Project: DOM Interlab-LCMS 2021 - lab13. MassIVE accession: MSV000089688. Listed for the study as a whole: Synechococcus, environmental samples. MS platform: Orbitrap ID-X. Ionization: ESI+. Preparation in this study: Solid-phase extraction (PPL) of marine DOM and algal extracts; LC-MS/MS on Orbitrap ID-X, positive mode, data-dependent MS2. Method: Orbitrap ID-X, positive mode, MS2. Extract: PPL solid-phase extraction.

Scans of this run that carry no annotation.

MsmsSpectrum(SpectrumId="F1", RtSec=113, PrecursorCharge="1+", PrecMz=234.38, peaks={114.08: 3, 147.25: 3, 171.08: 6, 173.54: 1, 185.23: 1, 188.29: 12, 189.11: 5, 190.31: 2, 194.12: 16, 202.31: 1, 206.32: 1, 212.15: 5, 216.32: 3, 217.31: 2, 234.34: 37, 234.38: 100, 234.40: 2, 234.42: 4})

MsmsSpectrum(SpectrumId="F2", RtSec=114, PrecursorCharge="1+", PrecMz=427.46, peaks={71.16: 3, 85.19: 3, 111.15: 2, 129.18: 3, 147.21: 3, 212.27: 3, 213.30: 2, 241.36: 2, 244.32: 3, 253.37: 2, 257.33: 2, 269.38: 41, 270.38: 4, 271.40: 17, 285.39: 4, 299.42: 6, 300.43: 3, 427.46: 100})

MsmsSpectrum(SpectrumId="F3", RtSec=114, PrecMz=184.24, peaks={66.10: 12, 78.11: 12, 87.13: 5, 96.14: 4, 106.13: 31, 114.08: 8, 124.16: 8, 124.20: 8, 124.24: 7, 128.18: 5, 142.19: 100, 142.23: 4, 152.26: 17, 170.21: 89, 184.24: 35, 184.28: 4, 184.32: 22, 184.35: 7})

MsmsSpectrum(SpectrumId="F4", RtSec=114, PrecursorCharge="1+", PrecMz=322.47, peaks={84.13: 6, 96.14: 5, 97.12: 3, 98.16: 7, 109.14: 4, 126.18: 18, 138.19: 100, 139.20: 4, 144.21: 27, 168.23: 21, 173.54: 7, 186.26: 27, 277.39: 5, 290.41: 14, 305.42: 11, 322.45: 19, 322.48: 72, 322.52: 78})

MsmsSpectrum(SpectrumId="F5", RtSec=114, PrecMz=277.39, peaks={74.13: 27, 84.13: 23, 116.19: 19, 144.21: 28, 173.55: 10, 176.27: 70, 192.07: 14, 214.13: 12, 214.15: 10, 214.19: 10, 217.31: 15, 231.34: 27, 245.33: 16, 259.36: 26, 277.36: 10, 277.39: 100, 277.43: 88, 277.47: 16})

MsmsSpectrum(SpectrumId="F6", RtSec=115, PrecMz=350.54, peaks={89.15: 4, 99.14: 4, 144.21: 4, 146.85: 3, 151.25: 6, 166.25: 5, 174.29: 4, 190.24: 6, 291.42: 3, 309.45: 4, 332.48: 5, 332.51: 9, 333.44: 8, 333.48: 6, 350.47: 5, 350.51: 37, 350.54: 100, 350.58: 6})

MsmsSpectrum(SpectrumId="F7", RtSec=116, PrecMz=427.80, peaks={71.16: 5, 85.19: 6, 101.16: 4, 111.15: 6, 129.18: 8, 147.21: 6, 173.54: 6, 212.27: 4, 213.30: 3, 269.38: 43, 269.48: 4, 270.38: 8, 271.40: 21, 272.40: 4, 285.39: 4, 299.42: 6, 300.43: 3, 427.46: 100})

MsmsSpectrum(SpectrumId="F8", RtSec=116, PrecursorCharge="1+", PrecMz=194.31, peaks={71.01: 6, 91.14: 13, 112.08: 15, 124.17: 6, 130.11: 7, 134.23: 5, 135.18: 15, 148.26: 6, 151.21: 9, 162.25: 4, 166.25: 14, 173.54: 4, 176.28: 17, 194.24: 4, 194.27: 10, 194.30: 42, 194.31: 100, 194.35: 24})

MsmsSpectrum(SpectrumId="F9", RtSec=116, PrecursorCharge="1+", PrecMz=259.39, peaks={60.10: 7, 70.13: 41, 102.16: 27, 111.15: 6, 125.19: 8, 130.22: 100, 137.07: 8, 155.10: 13, 163.31: 6, 173.11: 9, 173.12: 30, 185.28: 20, 196.16: 8, 210.28: 41, 227.33: 11, 259.39: 17, 259.40: 18, 259.44: 10})

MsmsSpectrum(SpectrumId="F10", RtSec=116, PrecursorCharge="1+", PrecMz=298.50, peaks={80.13: 7, 83.17: 10, 87.13: 7, 88.13: 8, 95.18: 9, 126.18: 21, 127.16: 9, 137.23: 7, 168.27: 27, 178.30: 8, 186.30: 58, 188.10: 5, 280.43: 7, 280.47: 38, 298.42: 13, 298.44: 8, 298.46: 54, 298.50: 100})

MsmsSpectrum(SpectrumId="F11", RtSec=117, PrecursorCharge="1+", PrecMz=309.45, peaks={59.11: 42, 81.15: 20, 127.16: 22, 135.18: 32, 140.25: 19, 161.26: 65, 173.54: 59, 178.26: 23, 237.35: 29, 265.38: 23, 267.40: 32, 278.40: 100, 278.42: 23, 279.37: 25, 279.41: 21, 292.41: 28, 292.44: 21, 293.40: 79})

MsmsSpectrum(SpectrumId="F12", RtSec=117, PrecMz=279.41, peaks={116.19: 4, 136.21: 4, 149.17: 26, 171.20: 3, 172.09: 4, 173.54: 3, 201.25: 10, 215.24: 10, 216.13: 6, 219.27: 34, 220.28: 3, 261.38: 9, 262.37: 3, 279.37: 100, 279.41: 49, 279.45: 84, 279.48: 5, 279.51: 3})

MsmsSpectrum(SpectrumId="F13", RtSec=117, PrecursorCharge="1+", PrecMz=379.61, peaks={71.16: 11, 105.14: 7, 173.54: 10, 204.28: 5, 232.29: 3, 232.31: 87, 233.31: 15, 250.33: 100, 251.34: 20, 318.43: 6, 361.46: 3, 361.50: 4, 362.49: 5, 362.55: 4, 363.48: 3, 379.49: 4, 379.53: 21, 379.57: 18})

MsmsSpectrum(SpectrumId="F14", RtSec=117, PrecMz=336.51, peaks={85.11: 5, 89.15: 5, 101.16: 5, 133.22: 3, 151.25: 5, 173.54: 6, 173.55: 5, 215.24: 5, 239.39: 6, 259.36: 6, 291.42: 5, 301.42: 7, 319.41: 4, 319.44: 16, 336.44: 5, 336.48: 20, 336.51: 100, 336.55: 33})

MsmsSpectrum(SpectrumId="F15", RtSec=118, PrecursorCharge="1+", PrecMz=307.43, peaks={98.16: 8, 113.17: 7, 146.85: 7, 203.10: 7, 221.13: 9, 245.37: 7, 261.38: 9, 262.37: 8, 275.38: 9, 289.40: 16, 289.44: 9, 290.39: 10, 290.43: 10, 307.40: 8, 307.43: 99, 307.47: 100, 307.51: 28, 307.54: 7})

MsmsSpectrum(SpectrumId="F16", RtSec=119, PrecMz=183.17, peaks={57.00: 12, 67.12: 3, 73.01: 23, 91.04: 12, 95.18: 5, 109.17: 3, 114.08: 100, 119.09: 8, 123.20: 10, 124.20: 7, 132.11: 58, 137.23: 3, 142.10: 13, 155.14: 8, 160.13: 19, 169.24: 4, 183.29: 6, 183.33: 5})

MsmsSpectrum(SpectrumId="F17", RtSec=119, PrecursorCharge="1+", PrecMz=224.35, peaks={57.00: 9, 58.12: 4, 73.01: 6, 79.13: 5, 91.04: 4, 91.14: 3, 93.16: 19, 98.07: 9, 114.08: 100, 121.18: 9, 132.11: 18, 142.10: 56, 156.13: 4, 160.13: 24, 165.22: 11, 224.31: 3, 224.35: 35, 224.39: 45})

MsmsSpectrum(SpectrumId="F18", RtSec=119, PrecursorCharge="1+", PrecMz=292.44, peaks={96.18: 5, 146.85: 2, 159.22: 6, 173.54: 2, 218.33: 2, 232.36: 2, 233.31: 2, 246.39: 2, 251.30: 2, 251.39: 2, 274.38: 3, 274.41: 17, 275.37: 4, 275.41: 2, 292.41: 13, 292.44: 100, 292.48: 46, 292.52: 2})

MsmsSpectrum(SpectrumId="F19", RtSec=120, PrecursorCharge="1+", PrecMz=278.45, peaks={149.17: 1, 162.25: 1, 170.10: 1, 173.12: 1, 173.54: 1, 189.23: 1, 191.15: 1, 214.13: 1, 214.15: 1, 215.24: 1, 219.27: 6, 233.26: 2, 246.38: 1, 260.35: 2, 278.38: 2, 278.41: 13, 278.45: 100, 278.49: 2})

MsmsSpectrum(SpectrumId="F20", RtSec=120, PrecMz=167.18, peaks={57.02: 10, 57.09: 7, 79.13: 6, 85.04: 100, 93.16: 7, 103.07: 22, 107.19: 11, 109.17: 5, 121.10: 12, 121.22: 5, 126.11: 5, 139.21: 5, 144.14: 6, 149.24: 5, 167.24: 5, 167.25: 7, 167.27: 6, 167.28: 5})

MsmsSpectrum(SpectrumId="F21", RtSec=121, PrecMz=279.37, peaks={57.13: 2, 149.17: 20, 172.09: 3, 173.54: 2, 197.21: 3, 201.25: 11, 215.24: 12, 216.13: 5, 219.27: 34, 219.33: 2, 233.36: 2, 243.35: 2, 261.38: 6, 262.37: 2, 279.37: 100, 279.41: 39, 279.45: 66, 279.48: 3})

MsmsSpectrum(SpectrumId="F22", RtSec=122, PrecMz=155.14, peaks={67.12: 8, 71.12: 4, 73.01: 97, 73.15: 5, 81.15: 6, 91.04: 84, 95.14: 9, 109.07: 19, 109.17: 6, 114.08: 100, 114.20: 14, 127.20: 6, 132.11: 64, 137.24: 7, 155.14: 5, 155.22: 6, 155.26: 4, 155.31: 9})

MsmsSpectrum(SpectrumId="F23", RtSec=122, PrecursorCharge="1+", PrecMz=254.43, peaks={81.15: 61, 82.15: 48, 94.16: 58, 95.18: 90, 97.16: 47, 99.14: 50, 109.17: 69, 109.21: 83, 116.19: 61, 130.22: 100, 137.23: 76, 154.24: 80, 161.29: 60, 173.54: 72, 179.28: 50, 188.10: 67, 207.34: 78, 216.13: 54})

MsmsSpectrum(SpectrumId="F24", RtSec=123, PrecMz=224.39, peaks={57.00: 9, 58.12: 4, 73.01: 6, 79.13: 7, 91.04: 4, 91.14: 3, 93.16: 20, 98.07: 7, 114.08: 100, 121.18: 9, 132.11: 16, 142.10: 48, 156.13: 3, 160.13: 22, 165.22: 14, 224.31: 5, 224.35: 40, 224.39: 42})

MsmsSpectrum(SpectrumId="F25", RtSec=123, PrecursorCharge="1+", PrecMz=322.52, peaks={81.04: 1, 122.22: 2, 123.23: 5, 127.17: 1, 138.19: 5, 144.24: 1, 173.54: 2, 192.37: 3, 263.36: 1, 277.39: 1, 290.45: 1, 291.39: 1, 304.49: 2, 305.42: 4, 305.45: 2, 322.45: 7, 322.48: 16, 322.52: 100})

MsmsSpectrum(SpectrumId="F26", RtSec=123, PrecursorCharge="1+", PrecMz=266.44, peaks={59.11: 29, 101.16: 29, 129.14: 40, 136.21: 25, 173.54: 51, 173.55: 28, 176.28: 24, 180.28: 56, 190.27: 25, 194.27: 44, 194.31: 37, 199.31: 40, 201.23: 24, 208.34: 45, 236.36: 26, 250.35: 67, 250.39: 100, 250.43: 32})

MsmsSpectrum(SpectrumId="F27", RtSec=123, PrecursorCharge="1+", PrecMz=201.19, peaks={73.01: 10, 81.15: 17, 95.18: 28, 105.17: 9, 114.08: 18, 116.09: 16, 119.20: 10, 123.20: 36, 132.11: 100, 133.09: 8, 150.13: 49, 151.23: 23, 156.13: 16, 160.13: 22, 178.13: 14, 178.16: 23, 201.30: 11, 201.35: 14})

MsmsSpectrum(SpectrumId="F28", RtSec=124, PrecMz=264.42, peaks={60.14: 5, 128.20: 5, 131.14: 3, 145.21: 10, 155.13: 2, 173.54: 7, 190.31: 5, 204.30: 9, 205.29: 4, 214.32: 5, 232.33: 6, 232.35: 5, 246.36: 8, 246.39: 6, 247.35: 7, 264.38: 66, 264.42: 100, 264.46: 32})

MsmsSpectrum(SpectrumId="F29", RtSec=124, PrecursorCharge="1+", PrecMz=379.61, peaks={71.16: 7, 102.16: 3, 105.14: 5, 126.18: 3, 130.22: 3, 146.85: 2, 170.26: 4, 176.27: 5, 204.28: 4, 232.31: 88, 233.31: 12, 250.33: 100, 251.34: 14, 361.50: 4, 362.48: 5, 379.49: 4, 379.53: 18, 379.57: 15})

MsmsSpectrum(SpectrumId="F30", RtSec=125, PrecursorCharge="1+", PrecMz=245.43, peaks={69.14: 15, 79.13: 9, 96.18: 12, 97.16: 5, 107.19: 4, 114.20: 100, 115.09: 6, 115.19: 4, 122.14: 4, 132.23: 25, 135.25: 4, 173.54: 6, 177.15: 6, 227.40: 16, 228.39: 79, 245.37: 5, 245.41: 14, 245.43: 90})

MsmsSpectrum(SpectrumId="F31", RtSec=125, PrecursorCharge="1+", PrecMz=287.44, peaks={60.10: 14, 82.15: 10, 83.13: 26, 84.13: 23, 110.17: 23, 111.15: 46, 118.20: 20, 126.18: 40, 128.20: 51, 152.22: 19, 170.25: 100, 173.54: 14, 209.09: 15, 265.14: 8, 287.42: 21, 287.45: 25, 287.46: 28, 287.48: 13})

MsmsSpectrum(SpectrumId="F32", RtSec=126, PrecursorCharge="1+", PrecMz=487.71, peaks={85.11: 3, 86.98: 2, 146.85: 3, 146.85: 3, 164.48: 2, 173.54: 4, 173.55: 2, 214.38: 2, 217.22: 2, 327.58: 10, 370.66: 2, 413.60: 5, 435.52: 4, 435.55: 3, 455.65: 3, 471.58: 2, 487.67: 4, 487.71: 100})

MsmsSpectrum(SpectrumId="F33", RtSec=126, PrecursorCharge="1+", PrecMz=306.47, peaks={96.18: 16, 119.20: 3, 126.18: 3, 137.20: 5, 168.23: 2, 173.54: 3, 183.08: 1, 185.26: 3, 191.26: 4, 227.12: 1, 228.36: 4, 245.37: 2, 256.39: 4, 274.42: 20, 289.40: 6, 306.44: 11, 306.47: 100, 306.51: 23})

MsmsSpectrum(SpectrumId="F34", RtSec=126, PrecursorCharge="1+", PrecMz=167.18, peaks={55.07: 4, 57.02: 9, 57.09: 6, 79.13: 6, 85.04: 100, 93.16: 5, 103.07: 24, 107.16: 4, 107.19: 11, 109.17: 6, 121.10: 11, 139.21: 6, 144.14: 4, 149.24: 8, 167.24: 7, 167.25: 4, 167.27: 9, 167.28: 11})

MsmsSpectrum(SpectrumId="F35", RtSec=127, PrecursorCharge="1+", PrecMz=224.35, peaks={57.00: 8, 58.12: 4, 73.01: 6, 79.13: 5, 91.04: 5, 91.14: 3, 93.16: 18, 98.07: 8, 114.08: 100, 121.18: 7, 132.11: 16, 142.10: 53, 156.13: 3, 160.13: 21, 165.22: 15, 224.31: 4, 224.35: 34, 224.39: 27})

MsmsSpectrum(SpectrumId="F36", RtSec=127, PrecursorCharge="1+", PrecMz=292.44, peaks={132.10: 60, 173.54: 28, 179.23: 27, 189.19: 39, 206.32: 32, 206.33: 51, 212.15: 100, 217.31: 24, 234.34: 27, 235.34: 25, 249.37: 33, 253.37: 28, 259.36: 31, 262.39: 32, 263.36: 45, 276.40: 29, 276.43: 42, 277.39: 69})

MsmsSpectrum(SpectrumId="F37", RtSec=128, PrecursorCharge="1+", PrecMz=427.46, peaks={71.16: 5, 85.19: 5, 101.16: 3, 111.15: 5, 129.18: 6, 147.21: 5, 212.27: 3, 244.32: 3, 269.38: 36, 270.38: 3, 271.40: 19, 272.40: 3, 283.41: 3, 285.39: 3, 299.42: 6, 300.43: 3, 427.46: 100, 427.64: 3})

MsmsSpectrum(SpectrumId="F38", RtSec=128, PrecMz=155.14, peaks={67.12: 8, 73.01: 88, 73.15: 6, 81.15: 6, 91.04: 66, 95.14: 12, 97.12: 4, 97.16: 4, 109.07: 10, 109.17: 7, 109.21: 5, 114.08: 100, 114.20: 12, 127.20: 7, 132.11: 20, 155.22: 15, 155.26: 5, 155.31: 11})

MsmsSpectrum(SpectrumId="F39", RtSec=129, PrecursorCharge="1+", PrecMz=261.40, peaks={55.11: 4, 56.11: 3, 72.15: 100, 84.13: 72, 116.19: 7, 118.20: 65, 144.21: 31, 156.26: 4, 173.55: 2, 184.28: 11, 198.31: 16, 243.35: 9, 244.36: 17, 261.38: 21, 261.40: 20, 261.42: 4})

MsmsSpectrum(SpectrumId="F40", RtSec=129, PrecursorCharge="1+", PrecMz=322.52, peaks={69.10: 1, 81.11: 1, 115.19: 1, 123.23: 4, 138.19: 1, 173.54: 3, 192.36: 3, 263.36: 1, 277.39: 1, 290.45: 2, 291.39: 3, 305.42: 3, 305.45: 2, 309.41: 1, 322.45: 5, 322.46: 2, 322.48: 15, 322.52: 100})

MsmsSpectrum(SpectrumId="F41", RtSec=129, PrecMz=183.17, peaks={57.00: 15, 67.12: 3, 73.01: 21, 81.15: 3, 91.04: 11, 95.14: 3, 95.18: 5, 109.17: 3, 114.08: 100, 119.09: 8, 123.20: 10, 132.10: 54, 142.10: 13, 155.14: 6, 160.13: 17, 183.28: 4, 183.29: 4, 183.33: 3})

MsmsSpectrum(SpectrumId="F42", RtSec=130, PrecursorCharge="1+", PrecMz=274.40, peaks={56.11: 35, 70.13: 16, 72.15: 15, 74.13: 18, 84.13: 16, 88.16: 62, 94.16: 11, 139.18: 12, 143.26: 15, 167.20: 11, 173.54: 13, 214.32: 24, 256.37: 27, 274.38: 12, 274.40: 24, 274.42: 100, 274.44: 24, 274.45: 38})

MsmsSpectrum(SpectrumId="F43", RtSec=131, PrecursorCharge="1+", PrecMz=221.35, peaks={91.14: 3, 112.08: 5, 133.23: 2, 140.10: 2, 146.23: 12, 160.26: 2, 163.25: 10, 164.26: 8, 173.54: 3, 175.30: 18, 180.17: 2, 188.28: 4, 203.32: 30, 221.31: 12, 221.35: 100, 221.37: 2, 221.38: 5, 221.39: 3})

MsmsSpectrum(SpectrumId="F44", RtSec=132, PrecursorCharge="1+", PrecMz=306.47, peaks={85.11: 1, 96.18: 16, 119.20: 2, 137.20: 4, 163.24: 2, 173.54: 2, 191.26: 3, 218.33: 3, 227.12: 1, 228.36: 5, 256.39: 4, 258.37: 6, 274.42: 20, 278.41: 2, 289.40: 4, 306.44: 14, 306.47: 100, 306.51: 22})

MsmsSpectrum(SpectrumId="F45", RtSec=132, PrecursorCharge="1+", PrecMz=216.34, peaks={70.13: 10, 81.11: 7, 85.15: 9, 96.18: 8, 97.16: 7, 98.16: 100, 113.17: 28, 124.20: 23, 125.18: 20, 140.21: 55, 142.23: 23, 152.09: 5, 156.26: 40, 166.25: 15, 172.27: 12, 184.28: 16, 216.34: 57, 216.35: 12})

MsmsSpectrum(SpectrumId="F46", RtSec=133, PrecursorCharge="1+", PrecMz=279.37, peaks={57.13: 3, 87.13: 3, 99.14: 3, 149.17: 20, 172.09: 4, 173.54: 4, 201.25: 12, 205.30: 3, 216.13: 5, 219.27: 36, 229.32: 3, 233.36: 3, 261.35: 3, 261.38: 12, 262.37: 3, 279.37: 100, 279.41: 42, 279.45: 9})

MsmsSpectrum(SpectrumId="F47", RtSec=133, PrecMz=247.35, peaks={129.20: 6, 141.21: 6, 143.19: 6, 155.24: 17, 157.22: 35, 159.24: 6, 173.27: 7, 174.25: 22, 183.26: 8, 185.24: 8, 201.29: 37, 201.30: 18, 225.15: 6, 229.32: 77, 247.34: 56, 247.35: 100, 247.39: 23, 247.43: 27})

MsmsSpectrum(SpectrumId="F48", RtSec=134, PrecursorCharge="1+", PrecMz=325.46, peaks={84.13: 46, 93.13: 15, 119.17: 10, 123.17: 17, 136.21: 62, 144.21: 25, 147.19: 14, 165.22: 80, 182.26: 100, 202.29: 10, 284.58: 11, 307.43: 22, 308.42: 23, 308.44: 10, 325.46: 89, 325.50: 97, 325.54: 14, 325.61: 9})

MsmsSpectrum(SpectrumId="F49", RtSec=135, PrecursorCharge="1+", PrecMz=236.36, peaks={155.10: 5, 172.28: 18, 173.12: 13, 173.55: 5, 174.30: 5, 177.15: 5, 190.31: 7, 195.28: 5, 200.31: 31, 208.22: 6, 218.30: 6, 218.32: 5, 218.33: 32, 218.37: 5, 236.33: 11, 236.36: 100, 236.40: 78, 236.43: 11})

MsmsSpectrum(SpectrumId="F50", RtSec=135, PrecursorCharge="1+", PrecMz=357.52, peaks={84.13: 8, 134.16: 13, 146.85: 7, 146.86: 8, 173.55: 7, 175.25: 7, 249.15: 7, 282.40: 8, 283.41: 14, 297.44: 16, 310.42: 8, 311.43: 11, 323.43: 12, 340.48: 8, 357.47: 13, 357.52: 100, 357.56: 9, 357.57: 7})

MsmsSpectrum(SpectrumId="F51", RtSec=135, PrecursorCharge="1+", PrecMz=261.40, peaks={55.11: 4, 61.07: 10, 67.12: 4, 72.15: 100, 75.10: 3, 84.13: 71, 95.18: 32, 116.19: 8, 118.20: 65, 119.20: 4, 144.21: 37, 156.26: 5, 184.28: 10, 198.31: 17, 243.35: 6, 244.36: 18, 261.38: 13, 261.41: 49})

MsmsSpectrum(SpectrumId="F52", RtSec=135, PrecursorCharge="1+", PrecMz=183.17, peaks={57.00: 17, 67.12: 2, 73.01: 11, 91.04: 9, 95.18: 4, 98.07: 5, 109.17: 2, 114.08: 100, 119.06: 3, 119.09: 5, 123.20: 8, 132.10: 18, 142.10: 19, 160.13: 7, 165.25: 2, 183.28: 3, 183.29: 4, 183.33: 2})

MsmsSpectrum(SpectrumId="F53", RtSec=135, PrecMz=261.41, peaks={55.11: 5, 61.07: 14, 72.15: 100, 75.10: 3, 84.13: 66, 93.16: 4, 95.18: 35, 116.19: 6, 118.20: 73, 119.20: 4, 144.21: 35, 156.26: 6, 184.28: 10, 198.31: 16, 243.35: 6, 244.36: 21, 261.38: 12, 261.41: 61})

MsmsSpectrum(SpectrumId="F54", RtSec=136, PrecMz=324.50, peaks={84.13: 18, 115.19: 9, 119.17: 6, 123.17: 10, 136.21: 37, 144.21: 14, 147.19: 4, 165.22: 43, 173.54: 7, 182.26: 41, 192.33: 16, 202.29: 5, 262.37: 5, 307.43: 12, 308.42: 7, 324.47: 10, 324.50: 100, 324.54: 22})

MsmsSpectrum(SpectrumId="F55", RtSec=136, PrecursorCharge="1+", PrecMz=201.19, peaks={55.11: 8, 81.15: 15, 85.11: 9, 86.15: 9, 95.18: 23, 105.17: 8, 114.08: 24, 115.24: 65, 116.09: 31, 119.20: 9, 123.20: 32, 132.11: 100, 150.13: 14, 151.23: 23, 156.13: 9, 160.13: 30, 201.35: 10, 201.36: 26})

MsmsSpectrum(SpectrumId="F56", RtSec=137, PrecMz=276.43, peaks={60.14: 4, 85.11: 55, 114.08: 6, 115.13: 9, 132.10: 4, 167.27: 4, 173.55: 8, 189.11: 9, 192.07: 4, 194.12: 9, 212.15: 26, 217.27: 4, 217.31: 4, 254.13: 7, 259.36: 5, 276.40: 45, 276.43: 100, 276.47: 17})

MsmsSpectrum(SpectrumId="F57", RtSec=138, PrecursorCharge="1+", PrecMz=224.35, peaks={57.00: 6, 58.12: 8, 73.01: 10, 79.13: 10, 91.04: 6, 91.14: 6, 93.16: 28, 114.08: 100, 121.18: 11, 132.11: 50, 142.10: 32, 155.14: 6, 156.13: 7, 160.13: 56, 165.22: 20, 224.31: 5, 224.35: 48, 224.39: 27})

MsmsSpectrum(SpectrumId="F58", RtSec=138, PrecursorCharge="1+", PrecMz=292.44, peaks={84.13: 1, 104.16: 2, 133.16: 2, 144.21: 1, 146.24: 1, 150.21: 3, 200.29: 1, 216.35: 11, 246.36: 1, 248.41: 3, 251.30: 1, 260.39: 8, 264.38: 1, 274.38: 1, 274.42: 4, 292.41: 14, 292.44: 100, 292.48: 17})

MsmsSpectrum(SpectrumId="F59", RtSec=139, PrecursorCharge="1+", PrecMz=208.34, peaks={57.02: 3, 85.04: 100, 103.07: 22, 121.10: 10, 121.21: 5, 126.11: 16, 144.14: 16, 208.30: 4, 208.34: 61, 208.38: 7})

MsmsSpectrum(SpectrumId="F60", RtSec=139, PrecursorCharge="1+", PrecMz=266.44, peaks={111.15: 6, 124.20: 6, 131.11: 3, 146.85: 2, 179.26: 4, 198.31: 4, 205.34: 4, 206.32: 6, 207.32: 4, 231.34: 7, 234.34: 4, 248.37: 4, 248.41: 3, 249.37: 6, 266.37: 6, 266.40: 39, 266.44: 100, 266.47: 9})

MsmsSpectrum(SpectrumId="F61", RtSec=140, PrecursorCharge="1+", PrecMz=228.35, peaks={80.13: 30, 81.15: 8, 88.13: 19, 95.18: 22, 108.19: 7, 120.09: 7, 122.22: 65, 123.20: 8, 126.18: 17, 150.24: 20, 154.24: 6, 168.27: 100, 182.13: 7, 228.33: 20, 228.35: 92, 228.39: 15, 228.40: 8, 228.46: 8})

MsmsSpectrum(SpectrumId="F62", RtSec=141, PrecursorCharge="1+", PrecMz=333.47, peaks={165.22: 5, 173.54: 14, 213.31: 5, 227.34: 5, 251.13: 10, 255.37: 14, 257.38: 6, 269.16: 9, 273.39: 8, 283.39: 6, 287.42: 7, 301.42: 29, 305.45: 4, 315.45: 42, 333.40: 6, 333.44: 11, 333.47: 100, 333.51: 28})

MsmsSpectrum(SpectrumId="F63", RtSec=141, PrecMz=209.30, peaks={57.09: 8, 85.04: 54, 86.05: 8, 93.16: 9, 103.07: 11, 107.19: 6, 124.10: 6, 126.11: 9, 144.14: 6, 149.24: 9, 167.25: 100, 191.31: 12, 195.27: 13, 209.30: 69, 209.32: 7, 209.34: 34, 209.34: 45, 209.36: 10})

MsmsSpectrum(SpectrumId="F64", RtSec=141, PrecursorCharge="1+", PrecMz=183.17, peaks={57.00: 11, 73.01: 20, 81.15: 11, 87.11: 23, 91.04: 10, 93.16: 11, 95.18: 7, 101.14: 7, 114.08: 100, 119.09: 10, 123.20: 11, 127.18: 36, 132.11: 51, 142.10: 12, 155.14: 8, 160.13: 19, 183.20: 17, 183.30: 54})

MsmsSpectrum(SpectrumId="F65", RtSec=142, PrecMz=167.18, peaks={57.02: 7, 57.09: 5, 75.12: 4, 79.13: 5, 85.04: 100, 93.16: 6, 103.07: 25, 107.19: 9, 109.17: 5, 121.10: 12, 126.11: 4, 139.21: 7, 144.14: 5, 149.24: 6, 167.24: 10, 167.25: 5, 167.26: 5, 167.27: 8})

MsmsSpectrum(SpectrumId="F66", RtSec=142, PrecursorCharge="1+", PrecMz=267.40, peaks={81.15: 6, 95.18: 7, 136.21: 27, 147.19: 3, 147.23: 6, 173.54: 12, 179.26: 26, 188.28: 9, 189.25: 6, 203.32: 13, 205.34: 27, 217.11: 3, 231.34: 58, 235.34: 6, 249.37: 39, 267.40: 100, 267.43: 19, 267.44: 20})

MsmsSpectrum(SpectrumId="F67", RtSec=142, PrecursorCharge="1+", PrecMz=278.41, peaks={126.22: 6, 166.25: 4, 190.27: 4, 201.25: 4, 214.13: 3, 218.33: 3, 219.27: 15, 228.35: 4, 232.33: 3, 246.36: 5, 246.38: 3, 250.36: 5, 260.39: 6, 261.38: 5, 278.38: 5, 278.41: 100, 278.45: 53, 278.49: 11})

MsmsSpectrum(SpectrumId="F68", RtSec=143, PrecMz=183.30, peaks={57.00: 10, 67.12: 8, 73.01: 19, 81.15: 16, 87.11: 41, 91.04: 10, 93.16: 17, 95.18: 9, 101.14: 12, 114.08: 88, 119.09: 8, 123.20: 10, 127.18: 64, 132.11: 47, 142.10: 10, 160.13: 15, 183.20: 15, 183.30: 100})

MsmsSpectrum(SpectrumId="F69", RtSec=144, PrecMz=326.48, peaks={59.11: 5, 71.16: 5, 95.14: 5, 99.08: 27, 136.21: 6, 152.22: 7, 161.26: 5, 168.27: 11, 173.55: 8, 182.26: 6, 183.27: 5, 183.28: 7, 227.40: 6, 233.27: 7, 308.42: 5, 326.45: 8, 326.48: 100, 326.52: 61})

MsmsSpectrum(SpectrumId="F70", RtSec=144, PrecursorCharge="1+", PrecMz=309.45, peaks={59.11: 27, 124.20: 8, 126.15: 25, 142.23: 11, 166.25: 5, 184.28: 26, 207.32: 6, 210.29: 9, 223.26: 8, 273.39: 5, 277.39: 6, 291.39: 14, 291.42: 17, 292.41: 6, 309.42: 33, 309.45: 100, 309.49: 27, 309.53: 6})

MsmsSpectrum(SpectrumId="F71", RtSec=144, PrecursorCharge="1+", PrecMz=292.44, peaks={124.16: 1, 182.26: 1, 189.11: 1, 199.26: 1, 206.28: 1, 216.35: 11, 218.33: 1, 246.36: 1, 247.17: 1, 248.41: 3, 251.30: 1, 260.39: 8, 274.38: 2, 274.42: 3, 292.41: 11, 292.44: 100, 292.48: 16})

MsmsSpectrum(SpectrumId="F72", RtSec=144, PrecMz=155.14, peaks={55.11: 4, 67.12: 8, 73.01: 91, 73.15: 5, 81.15: 8, 91.04: 70, 95.14: 11, 97.16: 5, 109.07: 8, 109.17: 5, 114.08: 100, 114.20: 12, 127.20: 6, 132.10: 22, 155.21: 6, 155.22: 5, 155.26: 5, 155.31: 11})

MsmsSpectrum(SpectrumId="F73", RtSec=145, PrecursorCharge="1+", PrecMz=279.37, peaks={87.13: 2, 149.17: 18, 172.09: 6, 173.54: 4, 201.25: 3, 203.32: 2, 216.15: 3, 219.27: 46, 219.33: 3, 220.28: 2, 229.32: 3, 234.15: 7, 235.38: 3, 247.35: 3, 261.38: 17, 279.37: 100, 279.41: 60, 279.45: 9})

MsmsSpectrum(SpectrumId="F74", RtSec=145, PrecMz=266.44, peaks={111.15: 6, 124.20: 5, 136.21: 11, 179.26: 7, 199.26: 2, 205.34: 6, 206.32: 4, 207.32: 5, 231.34: 13, 234.27: 2, 234.34: 5, 248.37: 7, 248.41: 5, 249.37: 9, 266.37: 6, 266.40: 50, 266.44: 100, 266.47: 15})
